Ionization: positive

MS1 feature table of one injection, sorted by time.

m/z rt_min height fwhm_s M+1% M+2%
141.952 12.94 2.7e1 5 - -
337.272 12.95 6.1e1 13 - -
184.980 12.95 5.1e1 8 - -
531.266 12.96 2.6e1 5 43 -
142.991 12.96 2.3e1 6 - -
100.009 12.96 1.6e1 16 - -
115.965 12.97 3.1e1 22 - -
157.075 12.97 1.7e1 5 - -
143.073 12.97 1.0e1 4 - -
113.964 12.99 3.3e1 13 - -
184.985 13.00 4.7e1 8 - -
112.959 13.00 9.1e0 8 - -
241.880 13.01 3.2e1 13 - -
144.985 13.01 1.4e1 5 - -
158.960 13.01 3.2e1 10 - -
140.992 13.01 3.2e1 14 - -
128.950 13.01 1.7e1 10 - -
566.560 13.02 9.1e0 4 - -
182.965 13.04 3.7e1 5 - -
223.985 13.06 2.2e1 9 - -
137.966 13.06 1.9e1 5 - -
429.315 13.06 2.7e1 3 - -
154.966 13.06 2.0e1 5 - -
140.989 13.07 3.6e1 5 - -
165.985 13.07 2.0e1 6 - -
341.265 13.09 3.8e1 12 - -
184.982 13.10 5.2e1 8 - -
101.073 13.10 1.6e1 6 - -
186.970 13.11 4.0e1 3 - -
182.963 13.11 3.7e1 8 - -
101.007 13.11 9.9e0 3 - -
241.881 13.12 2.8e1 6 - -
113.960 13.13 2.8e1 4 - -
142.992 13.13 1.5e1 5 - -
111.517 13.14 4.6e1 5 - -
157.084 13.14 2.1e1 9 - -
156.989 13.16 1.5e1 5 - -
125.965 13.16 1.2e1 5 - -
101.063 13.17 8.1e0 4 - -
141.987 13.17 2.6e1 5 - -
117.958 13.18 1.5e1 10 - -
154.969 13.19 2.6e1 5 - -
113.959 13.19 2.2e1 4 - -
115.963 13.21 2.9e1 19 - -
223.987 13.21 2.3e1 5 - -
128.952 13.21 1.5e1 9 - -
429.307 13.23 1.1e1 3 - -
140.995 13.23 3.6e1 3 - -
184.981 13.24 5.0e1 12 - -
531.383 13.24 2.0e1 7 - -
491.173 13.24 1.1e1 4 - -
102.025 13.24 9.0e0 2 - -
243.883 13.25 2.4e1 2 - -
111.975 13.26 1.4e1 3 - -
124.957 13.26 9.9e0 3 - -
112.515 13.27 2.7e1 10 - -
157.083 13.27 1.9e1 3 - -
117.957 13.27 1.3e1 3 - -
137.962 13.28 2.0e1 3 - -
101.067 13.28 1.7e1 6 - -
158.961 13.29 3.2e1 6 - -
223.985 13.29 2.3e1 5 - -
182.964 13.30 4.2e1 3 - -
125.969 13.30 1.1e1 5 - -
337.268 13.31 4.3e1 19 - -
140.991 13.31 3.8e1 7 - -
137.957 13.31 1.4e1 5 - -
101.011 13.32 1.3e1 6 - -
158.958 13.33 2.5e1 3 - -
487.350 13.33 2.4e1 11 - -
117.961 13.33 1.4e1 6 - -
245.873 13.34 1.2e1 6 - -
465.251 13.36 4.8e1 5 - -
130.961 13.36 8.5e0 4 - -
143.064 13.37 9.1e0 10 - -
114.016 13.38 1.0e1 6 - -
592.565 13.38 8.1e0 3 - -
115.961 13.39 2.6e1 7 - -
313.901 13.39 1.1e1 5 - -
447.248 13.39 6.2e1 4 - -
141.951 13.39 2.7e1 5 - -
540.181 13.39 1.9e1 5 - -
157.083 13.40 2.0e1 7 - -
491.279 13.40 9.1e0 5 - -
165.987 13.41 1.9e1 4 - -
113.961 13.42 1.8e1 9 - -
537.194 13.42 1.6e1 6 - -
291.612 13.42 1.1e1 3 - -
302.972 13.43 2.2e1 6 - -
141.958 13.44 3.4e1 6 - -
223.982 13.44 2.3e1 9 - -
144.981 13.44 1.3e1 5 - -
527.227 13.44 1.2e1 6 - -
117.957 13.44 1.1e1 3 - -
338.272 13.44 1.0e1 4 - -
141.981 13.45 4.1e1 4 - -
243.883 13.45 3.3e1 10 - -
115.964 13.45 3.0e1 24 - -
466.262 13.45 2.4e1 4 - -
258.900 13.46 1.2e1 3 - -
